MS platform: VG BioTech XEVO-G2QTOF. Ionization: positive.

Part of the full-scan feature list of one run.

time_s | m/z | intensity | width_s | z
436 | 130.967 | 2.0e2 | 2 | -
436 | 142.125 | 1.7e2 | 2 | -
436 | 343.290 | 1.6e2 | 2 | -
437 | 486.293 | 2.5e2 | 3 | -
437 | 153.128 | 1.3e2 | 4 | -
437 | 223.994 | 2.0e2 | 1 | -
437 | 295.226 | 1.2e2 | 2 | -
437 | 199.168 | 1.8e2 | 3 | -
437 | 204.135 | 1.2e2 | 2 | -
438 | 184.987 | 3.7e2 | 2 | -
438 | 130.048 | 1.6e2 | 2 | -
438 | 228.272 | 1.2e2 | 1 | -
438 | 186.955 | 1.9e2 | 1 | -
438 | 91.503 | 1.3e2 | 7 | -
438 | 142.118 | 1.3e2 | 2 | -
438 | 188.961 | 1.5e2 | 2 | -
438 | 131.534 | 1.4e2 | 5 | -
438 | 516.332 | 1.2e2 | 4 | -
439 | 90.505 | 3.4e2 | 5 | -
439 | 283.171 | 2.2e2 | 5 | -
439 | 113.015 | 1.7e2 | 4 | -
439 | 128.950 | 1.7e2 | 6 | -
439 | 171.146 | 1.3e2 | 4 | -
439 | 228.267 | 1.2e2 | 2 | -
439 | 110.021 | 2.5e2 | 4 | -
439 | 251.198 | 1.5e2 | 4 | -
439 | 169.083 | 1.4e2 | 5 | -
439 | 148.059 | 1.3e2 | 6 | -
440 | 486.282 | 3.2e2 | 4 | -
440 | 184.984 | 2.8e2 | 2 | -
440 | 142.121 | 1.9e2 | 3 | -
440 | 253.217 | 1.7e2 | 5 | -
440 | 163.036 | 1.9e2 | 5 | -
440 | 182.961 | 1.4e2 | 4 | -
440 | 515.327 | 1.8e2 | 2 | -
440 | 153.129 | 1.4e2 | 5 | -
440 | 156.989 | 1.3e2 | 6 | -
442 | 111.521 | 3.2e2 | 5 | -
442 | 112.519 | 1.9e2 | 8 | -
442 | 190.956 | 1.7e2 | 7 | -
442 | 188.958 | 1.5e2 | 4 | -
442 | 469.250 | 1.4e2 | 3 | -
442 | 147.929 | 1.3e2 | 3 | -
442 | 223.167 | 1.2e2 | 3 | -
442 | 184.985 | 3.4e2 | 7 | -
442 | 514.307 | 2.1e2 | 3 | -
442 | 527.231 | 1.7e2 | 4 | 1
442 | 265.160 | 1.3e2 | 6 | -
442 | 139.988 | 2.8e2 | 1 | -
442 | 417.243 | 1.6e2 | 6 | -
442 | 130.047 | 1.6e2 | 1 | -
442 | 295.222 | 1.3e2 | 3 | -
443 | 284.610 | 3.4e2 | 2 | -
443 | 499.236 | 1.2e2 | 4 | -
443 | 293.188 | 2.9e2 | 1 | -
443 | 199.171 | 1.7e2 | 6 | -
443 | 182.989 | 1.1e2 | 2 | -
443 | 436.265 | 4.1e2 | 3 | -
443 | 90.508 | 2.6e2 | 5 | -
443 | 534.343 | 2.0e2 | 2 | -
443 | 268.177 | 1.5e2 | 3 | -
443 | 90.498 | 1.1e2 | 3 | -
443 | 305.124 | 1.5e2 | 4 | -
443 | 527.252 | 1.4e2 | 4 | -
444 | 471.276 | 3.4e2 | 2 | -
444 | 140.994 | 1.2e2 | 3 | -
444 | 436.247 | 3.3e2 | 3 | -
444 | 223.992 | 1.6e2 | 8 | -
445 | 293.182 | 2.0e2 | 2 | -
445 | 535.240 | 1.5e2 | 4 | -
445 | 182.985 | 1.3e2 | 2 | -
445 | 471.270 | 3.2e2 | 2 | -
445 | 111.519 | 2.8e2 | 4 | -
446 | 186.979 | 2.1e2 | 9 | -
446 | 94.045 | 1.2e2 | 2 | -
446 | 293.189 | 1.7e2 | 2 | -
447 | 223.103 | 3.7e2 | 3 | -
447 | 245.072 | 2.5e2 | 4 | -
447 | 128.107 | 1.3e2 | 4 | -
447 | 184.981 | 1.7e2 | 2 | -
447 | 181.039 | 1.4e2 | 4 | -
448 | 130.051 | 1.5e2 | 4 | -
448 | 142.119 | 1.4e2 | 6 | -
449 | 148.058 | 1.2e2 | 6 | -
449 | 245.082 | 3.3e2 | 6 | -
449 | 163.039 | 2.1e2 | 5 | -
449 | 130.046 | 1.5e2 | 3 | -
449 | 167.020 | 1.3e2 | 5 | -
451 | 169.976 | 2.4e2 | 5 | -
451 | 102.033 | 2.1e2 | 3 | -
451 | 113.016 | 1.9e2 | 8 | -
451 | 186.958 | 1.8e2 | 2 | -
451 | 387.177 | 1.6e2 | 3 | -
451 | 141.984 | 1.5e2 | 3 | -
451 | 131.534 | 1.3e2 | 4 | -
452 | 188.956 | 1.5e2 | 3 | -
452 | 251.204 | 1.4e2 | 2 | -
452 | 90.505 | 3.3e2 | 5 | -
452 | 580.328 | 3.1e2 | 2 | -
452 | 149.930 | 2.5e2 | 2 | -
452 | 148.062 | 1.4e2 | 6 | -
452 | 158.000 | 1.8e2 | 3 | -
452 | 139.988 | 2.3e2 | 7 | -
452 | 130.966 | 2.1e2 | 6 | -
452 | 185.153 | 1.9e2 | 4 | -
452 | 269.211 | 1.7e2 | 3 | -
453 | 295.226 | 2.1e2 | 2 | -
453 | 496.264 | 1.8e2 | 4 | -
453 | 153.123 | 1.6e2 | 2 | -
453 | 141.956 | 1.2e2 | 2 | -
453 | 184.986 | 3.6e2 | 4 | -
453 | 186.983 | 2.0e2 | 2 | -
453 | 178.988 | 1.2e2 | 2 | -
453 | 435.258 | 1.4e2 | 3 | -
454 | 139.992 | 1.6e2 | 2 | -
454 | 195.992 | 1.3e2 | 3 | -
454 | 186.955 | 1.6e2 | 3 | -
454 | 580.317 | 1.4e2 | 3 | -
454 | 182.961 | 1.4e2 | 2 | -
454 | 102.035 | 1.3e2 | 2 | -
454 | 553.236 | 1.3e2 | 3 | -
454 | 128.950 | 1.9e2 | 2 | -
454 | 141.986 | 1.5e2 | 3 | -
454 | 496.273 | 2.9e2 | 2 | -
454 | 113.015 | 1.6e2 | 4 | -
454 | 148.059 | 1.3e2 | 5 | -
454 | 251.200 | 2.2e2 | 2 | -
455 | 153.126 | 2.0e2 | 3 | -
455 | 171.149 | 1.3e2 | 1 | -
455 | 327.129 | 1.3e2 | 2 | -
455 | 141.983 | 1.2e2 | 4 | -
455 | 102.033 | 1.6e2 | 3 | -
455 | 163.037 | 2.0e2 | 4 | -
455 | 186.957 | 1.6e2 | 3 | -
456 | 139.986 | 2.1e2 | 5 | -
456 | 186.949 | 1.5e2 | 1 | -
456 | 90.509 | 2.2e2 | 2 | -
456 | 131.535 | 1.2e2 | 1 | -
456 | 281.251 | 1.5e2 | 3 | -
457 | 90.502 | 1.9e2 | 2 | -
457 | 449.102 | 1.4e2 | 2 | -
457 | 437.276 | 1.2e2 | 1 | -
457 | 190.955 | 1.5e2 | 1 | -
457 | 130.007 | 1.3e2 | 3 | -
458 | 181.159 | 1.2e2 | 3 | -
458 | 130.049 | 2.0e2 | 4 | -
458 | 223.990 | 1.9e2 | 3 | -
458 | 295.228 | 1.5e2 | 8 | -
458 | 184.982 | 3.5e2 | 7 | -
458 | 111.521 | 3.1e2 | 7 | -
458 | 158.001 | 1.3e2 | 3 | -
458 | 209.058 | 3.2e2 | 2 | -
458 | 147.927 | 1.4e2 | 1 | -
458 | 186.953 | 1.3e2 | 5 | -
459 | 113.017 | 2.0e2 | 5 | -
459 | 91.503 | 1.7e2 | 4 | -
459 | 112.517 | 2.0e2 | 2 | -
459 | 251.196 | 1.1e2 | 4 | -
459 | 169.086 | 1.4e2 | 7 | -
459 | 453.253 | 1.2e2 | 3 | -
459 | 453.268 | 1.5e2 | 2 | -
459 | 149.934 | 1.2e2 | 4 | -
461 | 111.522 | 4.0e2 | 5 | -
461 | 153.126 | 2.4e2 | 2 | -
461 | 147.931 | 1.3e2 | 2 | -
461 | 223.986 | 1.8e2 | 3 | -
461 | 381.078 | 1.4e2 | 3 | -
461 | 190.959 | 1.7e2 | 6 | -
462 | 131.533 | 1.6e2 | 2 | -
462 | 130.048 | 1.7e2 | 1 | -
462 | 113.015 | 1.6e2 | 5 | -
462 | 94.044 | 1.4e2 | 5 | -
462 | 213.185 | 1.4e2 | 1 | -
462 | 182.982 | 1.4e2 | 2 | -
462 | 139.986 | 3.5e2 | 2 | -
463 | 156.988 | 1.4e2 | 6 | -
463 | 141.981 | 1.2e2 | 3 | -
463 | 158.000 | 1.2e2 | 3 | -
463 | 153.129 | 1.2e2 | 2 | -
464 | 511.191 | 2.3e2 | 4 | -
464 | 173.169 | 1.4e2 | 1 | -
464 | 281.250 | 1.5e2 | 1 | -
464 | 186.959 | 1.4e2 | 2 | -
464 | 223.993 | 1.3e2 | 3 | -
464 | 139.991 | 1.4e2 | 2 | -
464 | 269.207 | 1.7e2 | 2 | -
464 | 195.990 | 1.3e2 | 3 | -
465 | 156.989 | 2.5e2 | 1 | -
465 | 140.996 | 1.2e2 | 4 | -
465 | 142.123 | 3.1e2 | 3 | -
465 | 269.212 | 1.8e2 | 4 | -
465 | 251.201 | 1.7e2 | 2 | -
465 | 190.956 | 1.5e2 | 1 | -
465 | 184.984 | 3.3e2 | 3 | -
465 | 163.040 | 2.4e2 | 1 | -
465 | 130.964 | 1.3e2 | 3 | -
466 | 186.979 | 2.3e2 | 1 | -
466 | 148.060 | 1.6e2 | 5 | -
466 | 142.119 | 1.8e2 | 3 | -
466 | 90.505 | 4.0e2 | 8 | -
466 | 469.262 | 1.7e2 | 2 | -
466 | 181.155 | 1.2e2 | 3 | -
467 | 169.978 | 1.7e2 | 6 | -
467 | 197.150 | 1.4e2 | 1 | -
467 | 433.232 | 2.1e2 | 2 | -
467 | 213.190 | 1.2e2 | 2 | -
467 | 452.250 | 4.0e2 | 3 | -
467 | 451.239 | 3.1e2 | 2 | -
467 | 469.253 | 2.7e2 | 2 | -
467 | 109.521 | 1.7e2 | 1 | -
467 | 112.519 | 2.1e2 | 7 | -
467 | 433.240 | 1.4e2 | 2 | -
467 | 149.928 | 1.2e2 | 2 | -
468 | 114.014 | 1.3e2 | 3 | -
468 | 179.146 | 1.4e2 | 2 | -
468 | 130.966 | 1.3e2 | 2 | -
468 | 190.956 | 1.2e2 | 2 | -
468 | 131.533 | 1.7e2 | 2 | -
468 | 171.140 | 1.2e2 | 2 | -
469 | 90.502 | 1.7e2 | 2 | -
469 | 213.183 | 1.9e2 | 5 | -
469 | 269.209 | 2.2e2 | 2 | -
469 | 223.993 | 1.2e2 | 3 | -
469 | 225.184 | 1.1e2 | 6 | -
470 | 142.116 | 1.3e2 | 3 | -
470 | 91.503 | 1.7e2 | 4 | -
470 | 195.992 | 1.2e2 | 4 | -
470 | 102.032 | 1.2e2 | 3 | -
470 | 153.126 | 1.2e2 | 3 | -
471 | 90.506 | 3.6e2 | 2 | -
471 | 139.989 | 2.6e2 | 2 | -
471 | 163.038 | 2.0e2 | 4 | -
471 | 94.045 | 1.8e2 | 3 | -
471 | 141.984 | 1.5e2 | 6 | -
471 | 251.205 | 1.4e2 | 4 | -
471 | 113.016 | 2.4e2 | 5 | -
472 | 186.958 | 1.5e2 | 4 | -
472 | 156.990 | 1.4e2 | 1 | -
472 | 149.930 | 1.3e2 | 2 | -
473 | 237.184 | 1.2e2 | 2 | -
473 | 281.248 | 1.6e2 | 2 | -
473 | 199.170 | 2.1e2 | 6 | -
474 | 91.504 | 1.5e2 | 1 | -
474 | 130.048 | 1.9e2 | 3 | -
475 | 102.035 | 2.6e2 | 1 | -
475 | 156.990 | 1.4e2 | 3 | -
475 | 158.001 | 1.4e2 | 1 | -
475 | 110.019 | 3.5e2 | 4 | -
475 | 223.983 | 1.4e2 | 2 | -
475 | 154.989 | 1.6e2 | 6 | -
476 | 158.965 | 3.1e2 | 2 | -
476 | 213.186 | 1.3e2 | 5 | -
476 | 186.979 | 1.9e2 | 2 | -
476 | 147.930 | 1.8e2 | 11 | -
476 | 502.310 | 1.2e2 | 2 | -
476 | 251.201 | 2.5e2 | 1 | -
476 | 281.250 | 1.9e2 | 3 | -
476 | 182.962 | 1.2e2 | 1 | -
476 | 517.346 | 1.6e2 | 2 | -
477 | 517.326 | 2.5e2 | 5 | -
477 | 195.993 | 2.0e2 | 2 | -
477 | 123.081 | 2.4e2 | 3 | -
477 | 514.313 | 2.2e2 | 6 | -
477 | 510.225 | 2.2e2 | 5 | -
477 | 163.039 | 1.8e2 | 6 | -
477 | 276.108 | 1.2e2 | 3 | -
477 | 171.090 | 1.2e2 | 3 | -
478 | 510.243 | 3.8e2 | 6 | -
478 | 986.604 | 3.7e2 | 2 | 1
478 | 297.119 | 1.8e2 | 4 | -
478 | 223.990 | 1.6e2 | 5 | -
478 | 417.241 | 3.4e2 | 3 | -
478 | 125.096 | 3.3e2 | 5 | -
478 | 170.092 | 2.7e2 | 3 | -
478 | 618.330 | 2.0e2 | 2 | -
478 | 981.486 | 1.8e2 | 2 | -
478 | 511.227 | 1.7e2 | 5 | -
478 | 130.050 | 1.6e2 | 6 | -
478 | 130.007 | 1.4e2 | 6 | -
479 | 156.993 | 1.6e2 | 4 | -
479 | 142.129 | 1.2e2 | 5 | -
479 | 455.282 | 1.2e2 | 6 | -
479 | 141.986 | 1.2e2 | 4 | -
481 | 158.000 | 1.3e2 | 3 | -
481 | 437.267 | 1.7e2 | 5 | -
482 | 297.239 | 1.2e2 | 5 | -
482 | 281.249 | 3.4e2 | 1 | -
482 | 223.988 | 2.6e2 | 2 | -
482 | 295.224 | 2.1e2 | 5 | -
482 | 493.233 | 1.7e2 | 4 | -
482 | 171.991 | 2.0e2 | 1 | -
482 | 453.271 | 1.5e2 | 1 | -
482 | 281.244 | 2.9e2 | 5 | -
482 | 110.020 | 2.4e2 | 8 | -
482 | 188.955 | 2.0e2 | 1 | -
482 | 186.982 | 1.7e2 | 1 | -
482 | 195.990 | 1.2e2 | 2 | -
483 | 113.017 | 2.0e2 | 5 | -
483 | 149.930 | 1.7e2 | 1 | -
483 | 142.125 | 2.1e2 | 2 | -
483 | 169.977 | 2.2e2 | 4 | -
483 | 110.017 | 2.0e2 | 1 | -
483 | 91.504 | 2.0e2 | 3 | -
483 | 184.980 | 1.9e2 | 1 | -
483 | 182.960 | 1.4e2 | 2 | -
483 | 131.535 | 1.4e2 | 10 | -
484 | 251.136 | 1.1e2 | 2 | -
484 | 213.185 | 2.3e2 | 3 | -
484 | 148.061 | 2.2e2 | 1 | -
484 | 516.336 | 1.5e2 | 2 | -
484 | 295.228 | 1.5e2 | 2 | -
484 | 130.966 | 1.2e2 | 2 | -
484 | 113.013 | 1.6e2 | 1 | -
484 | 130.053 | 1.6e2 | 3 | -
485 | 186.955 | 1.9e2 | 7 | -
485 | 251.201 | 1.5e2 | 1 | -
485 | 381.084 | 1.2e2 | 3 | -
485 | 111.521 | 3.3e2 | 6 | -
485 | 142.118 | 2.2e2 | 2 | -
485 | 269.214 | 1.7e2 | 3 | -
485 | 149.934 | 1.5e2 | 2 | -
486 | 169.975 | 1.9e2 | 2 | -
486 | 128.949 | 1.7e2 | 2 | -
486 | 295.223 | 2.2e2 | 2 | -
486 | 90.502 | 1.8e2 | 2 | -
486 | 195.992 | 1.6e2 | 1 | -
487 | 186.955 | 2.0e2 | 1 | -
487 | 295.235 | 1.3e2 | 3 | -
487 | 112.518 | 1.8e2 | 2 | -
487 | 450.239 | 1.2e2 | 5 | -
488 | 449.230 | 4.1e2 | 2 | 1
488 | 89.506 | 1.6e2 | 1 | -
488 | 171.147 | 1.6e2 | 3 | -
488 | 126.970 | 1.3e2 | 1 | -
488 | 223.988 | 1.6e2 | 2 | -
488 | 190.955 | 1.2e2 | 6 | -
488 | 419.260 | 4.0e2 | 4 | -
488 | 449.240 | 2.7e2 | 5 | -
488 | 269.191 | 3.7e2 | 2 | -
488 | 493.231 | 2.8e2 | 1 | -
488 | 499.329 | 1.2e2 | 4 | -
489 | 288.126 | 2.9e2 | 3 | -
489 | 491.224 | 2.5e2 | 3 | -
489 | 438.278 | 2.3e2 | 5 | -
489 | 295.228 | 1.9e2 | 3 | -
489 | 156.991 | 1.7e2 | 6 | -
489 | 186.979 | 1.7e2 | 3 | -
489 | 153.131 | 1.5e2 | 2 | -
489 | 267.175 | 1.5e2 | 3 | -
489 | 281.246 | 3.1e2 | 7 | -
489 | 401.250 | 2.0e2 | 4 | -
489 | 111.525 | 1.9e2 | 4 | -
489 | 148.057 | 1.8e2 | 4 | -
489 | 500.325 | 1.8e2 | 3 | -
489 | 251.202 | 1.4e2 | 3 | -
490 | 493.238 | 2.9e2 | 2 | -
490 | 188.960 | 1.9e2 | 3 | -
491 | 169.978 | 1.5e2 | 5 | -
491 | 149.930 | 1.2e2 | 4 | -
491 | 514.323 | 3.2e2 | 4 | -
491 | 470.286 | 2.6e2 | 3 | -
491 | 436.256 | 2.1e2 | 3 | -
491 | 163.038 | 2.1e2 | 5 | -
491 | 498.314 | 2.0e2 | 4 | -
491 | 469.267 | 1.6e2 | 3 | -
491 | 507.215 | 1.4e2 | 3 | -
491 | 94.045 | 1.4e2 | 2 | -
491 | 186.981 | 2.3e2 | 5 | -
491 | 91.502 | 1.5e2 | 6 | -
492 | 169.085 | 2.3e2 | 5 | -
492 | 515.315 | 1.4e2 | 1 | -
492 | 269.217 | 1.3e2 | 4 | -
492 | 233.189 | 3.4e2 | 2 | -
492 | 491.216 | 2.9e2 | 2 | -
492 | 131.535 | 1.3e2 | 4 | -
492 | 435.246 | 1.7e2 | 6 | -
492 | 158.960 | 3.7e2 | 2 | -
492 | 139.990 | 2.3e2 | 1 | -
493 | 525.246 | 2.0e2 | 2 | -
493 | 491.231 | 1.8e2 | 1 | -
493 | 158.000 | 1.4e2 | 1 | -
493 | 147.932 | 1.3e2 | 1 | -
493 | 112.519 | 2.6e2 | 6 | -
493 | 141.981 | 1.9e2 | 2 | -
493 | 128.107 | 1.2e2 | 2 | -
493 | 297.242 | 1.2e2 | 3 | -
494 | 437.267 | 1.5e2 | 1 | -
494 | 114.015 | 1.3e2 | 2 | -
494 | 140.991 | 1.2e2 | 4 | -
494 | 186.978 | 1.5e2 | 2 | -
495 | 111.524 | 3.2e2 | 2 | -
495 | 111.520 | 3.3e2 | 4 | -
495 | 163.038 | 2.3e2 | 5 | -
495 | 110.020 | 1.9e2 | 2 | -
495 | 498.319 | 1.6e2 | 1 | -
495 | 188.957 | 1.4e2 | 3 | -
495 | 281.240 | 1.7e2 | 3 | -
495 | 113.016 | 2.9e2 | 1 | -
495 | 190.958 | 1.8e2 | 7 | -
495 | 94.046 | 1.2e2 | 2 | -
